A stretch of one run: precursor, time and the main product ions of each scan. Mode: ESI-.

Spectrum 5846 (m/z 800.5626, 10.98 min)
59.0128 21
60.9401 29
78.9580 46
140.0110 20
152.9953 20
196.0380 14
220.9288 9
279.2336 14
283.2417 46
327.2334 100
472.3173 11
490.3329 39

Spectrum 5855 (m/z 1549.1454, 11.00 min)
123.5759 8
140.0106 8
199.4559 8
199.5791 9
267.2680 14
283.2414 35
284.2450 15
327.2337 100
328.2341 23
446.3027 12
464.3142 22
465.3190 11
505.1028 9
565.4772 9
701.6241 8
774.5472 15
775.5448 13

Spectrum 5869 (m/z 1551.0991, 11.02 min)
140.0113 15
141.3926 2
152.9953 3
163.0152 4
179.0340 3
182.4613 2
191.1789 2
196.0375 15
201.6127 2
229.1943 8
236.4042 2
249.1868 3
261.8668 3
267.2673 10
268.2724 3
269.2459 3
279.2313 6
281.2476 5
283.2424 43
284.2461 15
299.3622 3
327.2336 100
328.2365 38
329.2418 4
391.8050 3
446.3046 13
447.3053 4
464.2486 4
464.3160 38
465.3218 14
702.3558 4
774.5490 15
775.5473 21
776.5537 3
887.9434 3
940.6854 3

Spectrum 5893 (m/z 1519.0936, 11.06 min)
122.0006 3
140.0111 7
196.0381 9
229.1961 2
267.2691 4
279.2334 100
280.2069 3
280.2371 33
281.2416 6
283.2361 8
283.2628 26
284.2706 11
327.2337 32
328.2372 8
446.3007 4
464.3173 12
465.3179 4
480.3131 2
704.9619 4
742.5464 6
743.5480 6
774.5472 8
775.5557 5

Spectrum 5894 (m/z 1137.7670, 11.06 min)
85.0287 6
87.0077 67
89.0234 11
91.8928 5
96.0446 8
113.0235 13
116.0345 18
142.0503 9
153.0184 6
154.0498 7
158.0452 27
306.0834 100
410.3621 7
704.8704 9
1137.7572 19

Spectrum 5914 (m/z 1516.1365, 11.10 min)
140.0116 3
279.2335 100
281.2494 7
283.2647 39
480.3051 2
701.9400 3
742.5401 16

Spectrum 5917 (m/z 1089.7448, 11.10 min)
83.0130 9
87.0078 73
89.0236 12
100.0392 8
101.0235 10
126.0554 9
138.0548 9
142.0502 14
173.0454 6
200.0204 5
215.8572 59
290.0888 100
338.6994 6
1089.7322 13

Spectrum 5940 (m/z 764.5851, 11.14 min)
60.9420 3
60.9452 3
78.9577 4
178.8591 2
255.1416 2
255.2332 100
255.2640 5
303.2300 2
329.2482 5
466.3272 5
701.8550 3
704.5535 10

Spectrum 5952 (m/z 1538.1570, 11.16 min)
114.3095 5
116.0332 4
119.2592 4
140.0115 8
163.0784 4
196.0377 8
231.2103 6
237.1819 4
255.2319 12
279.2332 6
281.2468 12
283.2648 92
285.2583 22
288.3518 5
327.2313 8
329.2486 100
366.0310 5
480.3082 11
581.8234 5
710.6939 14
792.5554 21

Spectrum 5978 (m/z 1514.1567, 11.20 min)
140.0115 7
175.5755 3
178.1080 3
189.4673 2
196.0379 4
239.2368 2
255.2320 4
279.2314 6
281.2489 5
283.2312 3
283.2642 34
284.2659 3
305.2491 54
321.2415 3
329.2469 6
330.2500 5
349.2758 100
350.2796 3
436.2828 5
480.3091 3
643.5021 3
710.2517 8
768.5593 15
1250.1107 3

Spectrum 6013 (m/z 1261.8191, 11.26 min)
87.0078 50
101.0236 6
108.0448 4
113.0233 7
119.0340 4
126.0554 10
138.0558 6
142.0506 12
150.0556 4
160.8736 3
168.0665 6
170.0460 6
290.0887 100
308.0038 3
309.0642 3
398.8192 3
702.2842 4
739.6050 3
1261.8202 8

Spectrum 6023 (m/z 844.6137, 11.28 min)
58.9649 13
60.9425 36
60.9456 18
62.0317 14
89.9097 14
118.0302 14
140.0112 16
218.7945 16
229.2911 14
279.2338 100
281.2495 93
283.2417 21
295.2655 33
297.2826 39
307.2654 18
327.2347 28
329.2503 36
337.3128 47
388.8495 17
461.3264 20
524.3621 17
543.3246 15
701.6659 21
701.7881 16

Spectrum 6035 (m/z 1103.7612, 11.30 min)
83.0130 9
87.0078 69
89.0234 10
98.0602 5
101.0237 6
108.0447 5
113.0234 10
126.0555 12
138.0548 5
142.0504 13
150.0559 4
154.0517 6
170.0459 8
207.9062 4
290.0888 100
290.1241 7
301.7139 9
703.7217 4
1103.7585 12

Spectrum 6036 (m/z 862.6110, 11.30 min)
60.9464 58
60.9493 39
213.0141 49
235.0333 36
301.7113 64
441.8973 35
705.3112 100
850.5223 38
862.6146 37

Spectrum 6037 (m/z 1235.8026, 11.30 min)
87.0078 51
89.0234 8
100.0396 5
101.0236 8
107.0783 4
112.0400 6
113.0236 5
119.0347 4
123.8871 3
126.0555 11
138.0557 8
142.0507 9
150.0558 4
168.0668 5
170.0460 4
249.8394 4
249.9198 4
290.0890 100
301.1329 4
615.5163 3
737.1583 4
1235.8070 13

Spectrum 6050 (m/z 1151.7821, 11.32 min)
85.0288 6
87.0078 63
89.0234 9
96.0447 4
110.0242 6
113.0231 13
116.0345 21
142.0498 10
154.0501 11
158.0458 22
170.0437 4
186.0403 5
218.0670 11
267.0561 4
301.7047 15
306.0833 100
390.4176 4
424.3831 8
532.6732 3
666.6071 4
704.2288 10
714.9695 4
1122.9680 5
1151.7783 18

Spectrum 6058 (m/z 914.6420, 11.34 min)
93.9148 9
96.9590 100
175.9059 8
184.1116 10
301.7081 20
701.7591 11
701.8719 14
914.6411 99

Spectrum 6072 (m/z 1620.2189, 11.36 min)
136.9975 3
141.4760 3
168.0429 6
211.8131 3
224.0684 3
255.2334 64
273.1786 3
281.2491 100
283.2650 41
287.8672 3
309.2809 51
413.9824 3
534.3643 4
623.2951 3
702.0257 4
772.5888 39
772.7275 4
928.0501 3
1072.0586 3

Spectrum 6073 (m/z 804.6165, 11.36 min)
60.9495 5
60.9524 4
78.9580 10
92.0720 3
168.0433 5
255.2332 34
269.2472 5
281.2491 100
711.1906 8
711.3201 4

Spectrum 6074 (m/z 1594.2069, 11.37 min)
125.9306 2
137.3678 2
157.0241 2
168.0428 6
191.4523 2
224.0689 4
255.2333 100
281.2167 4
281.2491 59
282.2499 4
283.2647 48
309.2811 22
329.2482 3
508.3435 5
711.2915 7
746.5738 18
772.5891 14
794.2266 2

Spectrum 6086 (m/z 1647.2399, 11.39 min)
168.0433 7
231.7369 3
255.2324 14
281.2491 100
282.2523 24
283.2651 23
284.2681 4
301.7122 5
309.2443 3
309.2806 39
310.2848 12
315.6558 3
383.2126 3
712.0593 10
772.5963 6
773.6001 10
798.6078 10
799.6229 7
966.4936 3

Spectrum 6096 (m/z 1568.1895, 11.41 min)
122.3008 2
134.1097 2
147.4272 3
168.0426 4
196.9374 3
216.7127 3
255.2333 100
256.3462 3
281.2461 7
282.2511 3
283.2652 40
329.2456 8
330.2489 3
349.2745 6
472.5992 3
508.3409 3
693.8513 3
702.4618 5
746.5688 20

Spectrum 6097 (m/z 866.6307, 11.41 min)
60.9424 14
60.9456 27
71.0503 11
78.9579 23
103.8977 12
136.8607 13
168.0429 15
222.2082 12
285.2598 28
329.2492 100
494.3607 26
702.1709 22
806.6047 14

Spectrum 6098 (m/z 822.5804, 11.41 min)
60.0643 3
60.9408 11
78.9579 10
153.9456 3
168.0429 4
255.2337 8
281.2489 100
283.2647 36
303.2338 15
309.2805 10
311.2961 12
413.3431 5
429.1523 4
702.1713 7
758.8769 4
772.5953 4

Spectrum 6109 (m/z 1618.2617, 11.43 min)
168.0426 92
169.0462 7
279.2320 7
281.2489 65
283.2646 25
769.6268 100
770.6271 95
772.5922 13

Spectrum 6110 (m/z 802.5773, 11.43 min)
59.0128 100
60.9393 10
60.9425 15
71.0128 51
72.0446 8
78.9579 29
89.0234 99
101.0234 46
113.0236 19
119.0343 17
140.0110 14
248.1981 7
255.2327 8
281.2145 8
281.2502 28
281.2845 13
311.2751 16
355.2654 100
382.3360 37
464.3169 14
673.9344 9
702.0663 13

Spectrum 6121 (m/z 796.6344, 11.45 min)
59.0129 100
60.9502 14
64.9880 7
71.0128 36
71.0168 7
78.9581 81
85.0287 9
89.0235 91
101.0235 40
113.0237 26
119.0343 21
168.0429 50
179.0567 7
255.2339 28
283.2654 30
301.7116 11
331.2666 11
332.2690 15
333.2720 9
349.2791 8
376.4557 7
616.5709 12
710.0834 24
710.2111 9
720.9595 7
796.6401 20

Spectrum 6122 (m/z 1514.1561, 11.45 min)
196.0382 3
267.2693 2
279.2336 100
281.2487 9
301.7090 3
446.3051 2
464.3174 5
710.2596 4
726.5463 13

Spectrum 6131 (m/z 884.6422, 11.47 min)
96.9590 19
97.0108 23
279.2333 100
281.2506 43
307.2656 18
309.2829 10
331.8029 7
335.2966 22
337.3117 46
339.0848 7
832.8976 8
874.8138 9

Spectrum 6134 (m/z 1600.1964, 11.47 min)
140.0116 3
196.0381 2
283.2647 38
349.2756 100
350.2750 3
480.3100 3
711.5430 4
812.5845 11

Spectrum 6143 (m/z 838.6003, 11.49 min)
60.9442 8
78.9581 14
136.9691 3
140.0113 5
152.9958 15
196.0366 4
277.0680 3
283.2644 34
284.2680 8
285.2723 4
309.2809 38
331.2673 8
349.2757 100
377.3084 5
390.9668 3
419.2597 4
698.6431 3
701.4252 4

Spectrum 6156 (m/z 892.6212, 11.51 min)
96.9591 90
297.2502 6
301.7051 12
308.2560 6
309.2824 7
352.1771 5
542.9552 5
701.1871 10
721.1824 7
796.5836 6
890.6442 6
892.6247 100

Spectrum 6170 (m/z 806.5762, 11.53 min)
60.9410 21
78.9581 15
89.0231 7
94.0887 7
96.0681 7
140.0115 11
255.2334 100
282.2529 24
283.2651 43
285.2601 24
297.2804 92
301.7032 25
302.2222 9
329.2496 81
341.3210 7
401.1956 11
444.1981 8
449.8854 7
462.9216 8
701.7639 11

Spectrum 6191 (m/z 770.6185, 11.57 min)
59.0128 8
60.9438 6
78.9581 13
89.0234 3
101.0241 3
140.0110 8
168.0426 5
196.0382 5
279.2351 6
281.2492 100
309.2805 80
670.5583 2
701.8421 3
717.8292 2

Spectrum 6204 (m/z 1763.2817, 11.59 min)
140.0119 4
196.0378 2
255.2310 2
281.2492 100
282.2525 18
283.2649 36
284.2689 6
309.2807 4
480.3145 4
744.5562 8
745.5596 5

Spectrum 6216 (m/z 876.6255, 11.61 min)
60.9440 13
65.9777 5
78.9580 14
96.9591 77
150.8678 6
152.9951 6
168.0436 7
273.1729 6
279.2343 11
281.2498 11
313.6931 5
325.3147 8
526.6526 6
702.0113 11
876.6241 100

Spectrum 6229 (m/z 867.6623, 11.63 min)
60.9443 12
68.0973 4
78.9581 100
127.0865 5
158.8180 4
168.0426 68
301.7102 7
702.2440 9
807.6379 38

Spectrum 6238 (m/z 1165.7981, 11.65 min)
87.0079 66
89.0237 8
101.0236 6
110.0239 5
111.0431 4
113.0238 7
116.0342 20
127.1561 5
138.0557 6
142.0503 10
154.0501 7
158.0449 22
186.0411 5
218.0674 9
301.7063 9
306.0833 100
438.3934 6
514.8870 4
548.4302 5
564.3246 5
701.3511 8
764.3455 5
858.6988 6
1165.7960 18

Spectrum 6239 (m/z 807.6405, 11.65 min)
59.0128 4
60.9452 4
78.9581 100
89.0235 2
168.0427 69
255.2332 4
256.2366 2
283.2662 3
807.6400 23

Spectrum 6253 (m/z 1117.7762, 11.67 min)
83.0128 6
83.9923 3
87.0078 68
89.0236 7
100.0394 5
109.0285 6
113.0232 8
119.0341 5
126.0553 9
138.0552 7
142.0502 13
150.0558 5
154.0507 4
168.0667 6
170.0461 6
290.0887 100
290.1241 6
295.0814 3
309.3606 3
571.9489 4
646.6166 4
701.7717 8
954.9218 4
1117.7700 14

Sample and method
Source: Danio rerio
MS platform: Thermo Q Exactive HF-X Orbitrap
Study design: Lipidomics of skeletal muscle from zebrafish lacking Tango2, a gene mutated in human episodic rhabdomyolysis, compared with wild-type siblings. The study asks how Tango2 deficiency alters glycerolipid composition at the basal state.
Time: 4 weeks
Method: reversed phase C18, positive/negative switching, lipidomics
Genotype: wild type
Material: muscle
Run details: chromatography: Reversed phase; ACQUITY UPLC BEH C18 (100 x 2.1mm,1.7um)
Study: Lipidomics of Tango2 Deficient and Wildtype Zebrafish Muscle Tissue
